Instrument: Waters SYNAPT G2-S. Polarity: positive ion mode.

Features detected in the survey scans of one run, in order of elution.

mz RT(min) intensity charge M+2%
385.292 9.47 2.3e3 - -
327.100 9.47 2.2e3 1 -
283.264 9.47 1.7e3 - -
333.151 9.47 1.0e3 - -
343.073 9.47 9.2e2 - -
663.468 9.47 7.7e2 - -
489.192 9.47 5.8e2 - -
399.248 9.47 5.7e2 - -
377.265 9.47 4.4e2 - -
379.113 9.47 4.1e2 - -
136.048 9.47 3.9e2 - -
579.262 9.47 3.9e2 - -
351.251 9.53 2.2e3 - -
389.207 9.53 1.4e3 - -
445.168 9.53 1.2e3 - -
467.296 9.53 9.9e2 - -
337.104 9.53 9.1e2 - -
664.516 9.53 8.4e2 - -
236.168 9.53 8.2e2 - -
319.261 9.53 8.1e2 - -
229.068 9.53 7.6e2 - -
195.123 9.53 5.7e2 - -
421.231 9.53 4.9e2 - -
193.133 9.53 4.6e2 - -
232.810 9.53 4.5e2 - -
200.863 9.59 2.1e3 - -
360.243 9.59 1.3e3 - -
405.172 9.59 1.2e3 - -
138.055 9.59 8.2e2 - -
343.131 9.59 7.7e2 - -
194.118 9.59 7.3e2 - -
289.126 9.59 7.0e2 - -
362.150 9.59 3.8e2 - -
145.956 9.59 3.0e2 - -
353.209 9.67 2.0e3 - -
114.067 9.67 1.4e3 - -
220.112 9.67 8.8e2 - -
339.249 9.67 6.9e2 - -
271.187 9.67 6.9e2 - -
241.178 9.67 6.8e2 - -
152.022 9.67 4.8e2 - -
178.134 9.67 4.6e2 - -
705.131 9.67 4.0e2 - -
347.132 9.67 3.9e2 - -
308.207 9.67 3.9e2 - -
336.129 9.67 3.1e2 - -
184.889 9.73 2.3e3 - -
199.181 9.73 1.3e3 - -
284.814 9.73 1.2e3 - -
261.110 9.73 1.2e3 - -
201.074 9.73 1.1e3 - -
481.314 9.73 8.6e2 - -
331.208 9.73 8.1e2 - -
243.121 9.73 7.7e2 - -
333.277 9.73 7.5e2 - -
368.775 9.73 7.1e2 - -
300.788 9.73 7.0e2 - -
352.803 9.73 6.8e2 - -
449.198 9.73 6.6e2 - -
320.864 9.73 6.2e2 - -
369.260 9.73 6.0e2 - -
427.210 9.73 5.7e2 - -
216.923 9.73 4.9e2 - -
203.129 9.73 3.8e2 - -
684.200 9.73 3.0e2 - -
427.300 9.81 1.7e3 - -
187.126 9.81 1.6e3 - -
216.837 9.81 1.4e3 - -
245.099 9.81 1.2e3 - -
383.276 9.81 1.1e3 - -
213.146 9.81 1.0e3 - -
326.378 9.81 9.8e2 - -
362.303 9.81 9.4e2 - -
301.162 9.81 7.5e2 - -
313.235 9.81 7.0e2 - -
443.183 9.81 6.1e2 - -
455.275 9.81 5.4e2 - -
137.071 9.81 5.0e2 - -
302.078 9.81 4.7e2 - -
572.738 9.81 4.7e2 - -
325.235 9.81 4.4e2 - -
114.092 9.81 4.3e2 - -
165.048 9.81 3.4e2 - -
681.276 9.81 3.2e2 - -
421.235 9.81 2.8e2 - -
271.151 9.87 9.0e2 - -
316.762 9.87 6.4e2 - -
174.082 9.87 4.9e2 - -
384.748 9.87 4.3e2 - -
359.203 9.87 4.1e2 - -
368.782 9.87 3.8e2 - -
174.103 9.87 3.5e2 - -
162.113 9.87 3.3e2 - -
273.094 9.95 2.3e3 - -
171.149 9.95 2.2e3 1 -
457.346 9.95 9.7e2 - -
224.029 9.95 6.7e2 - -
247.166 9.95 5.9e2 - -
136.022 9.95 5.9e2 - -
207.110 9.95 5.0e2 - -
227.126 9.95 4.3e2 - -
621.271 9.95 4.2e2 - -
187.094 9.95 4.0e2 - -
536.164 9.95 3.1e2 - -
420.794 9.95 2.6e2 - -
653.289 9.95 2.6e2 - -
509.203 9.95 2.6e2 - -
301.075 10.00 1.7e3 - -
232.811 10.00 7.4e2 - -
268.850 10.00 7.4e2 - -
336.838 10.00 7.3e2 - -
284.824 10.00 6.7e2 - -
252.876 10.00 6.3e2 - -
141.066 10.00 3.9e2 - -
556.770 10.00 3.4e2 - -
504.751 10.00 3.2e2 - -
761.565 10.00 2.1e2 - -
377.208 10.06 2.3e3 - -
289.121 10.06 1.8e3 - -
176.119 10.06 1.1e3 - -
382.315 10.06 8.7e2 - -
206.876 10.06 4.6e2 - -
133.076 10.06 4.5e2 - -
352.897 10.06 3.5e2 - -
178.097 10.06 3.4e2 - -
259.115 10.06 3.3e2 - -
171.100 10.14 2.0e3 - -
455.333 10.14 1.9e3 - -
289.069 10.14 6.2e2 - -
255.120 10.14 4.9e2 - -
229.105 10.14 4.7e2 - -
154.098 10.14 3.4e2 - -
284.294 10.20 2.3e3 - -
485.340 10.20 8.7e2 - -
530.845 10.20 7.2e2 - -
215.089 10.20 7.0e2 - -
222.849 10.20 5.3e2 - -
352.811 10.20 5.3e2 - -
151.087 10.20 4.7e2 - -
165.139 10.20 4.5e2 - -
287.146 10.20 4.5e2 - -
305.155 10.20 3.7e2 - -
294.939 10.20 3.5e2 - -
264.844 10.20 2.8e2 - -
420.884 10.20 2.7e2 - -
339.287 10.28 1.5e3 - -
146.980 10.28 1.2e3 - -
397.292 10.28 1.1e3 - -
174.090 10.28 3.4e2 - -
192.137 10.28 2.5e2 - -
562.798 10.28 2.5e2 - -
495.337 10.33 1.1e3 - -
349.271 10.33 6.0e2 - -
303.104 10.33 5.3e2 - -
190.097 10.33 5.0e2 - -
498.899 10.33 4.9e2 - -
410.844 10.33 4.4e2 - -
593.219 10.33 4.3e2 - -
401.141 10.33 4.2e2 - -
285.131 10.33 4.0e2 - -
421.148 10.41 6.5e2 - -
204.123 10.41 4.2e2 - -
488.784 10.41 3.4e2 - -
262.114 10.41 3.3e2 - -
366.240 10.41 2.8e2 - -
136.076 10.41 2.7e2 - -
489.196 10.41 2.7e2 - -
259.095 10.41 2.4e2 - -
207.124 10.41 2.2e2 - -
355.285 10.47 5.2e2 - -
441.316 10.47 5.2e2 - -
650.847 10.47 3.8e2 - -
175.123 10.47 3.7e2 - -
157.084 10.47 3.6e2 - -
166.135 10.47 3.5e2 - -
293.172 10.47 2.6e2 - -
176.082 10.47 2.2e2 - -
472.814 10.47 1.8e2 - -
261.131 10.53 8.5e2 - -
332.331 10.53 8.0e2 - -
414.268 10.53 7.8e2 - -
151.123 10.53 6.5e2 - -
734.805 10.53 4.6e2 - -
258.279 10.53 4.3e2 - -
329.229 10.53 4.3e2 - -
155.118 10.53 3.3e2 - -
362.150 10.53 2.8e2 - -
551.209 10.53 1.9e2 - -
376.216 10.61 4.6e2 - -
221.075 10.61 3.0e2 - -
187.097 10.61 2.7e2 - -
572.748 10.61 2.6e2 - -
373.219 10.61 2.6e2 - -
208.144 10.61 2.6e2 - -
167.080 10.61 2.6e2 - -
358.828 10.61 2.5e2 - -
159.093 10.61 2.3e2 - -
271.153 10.66 5.8e2 - -
250.870 10.66 3.3e2 - -
100.076 10.66 3.2e2 - -
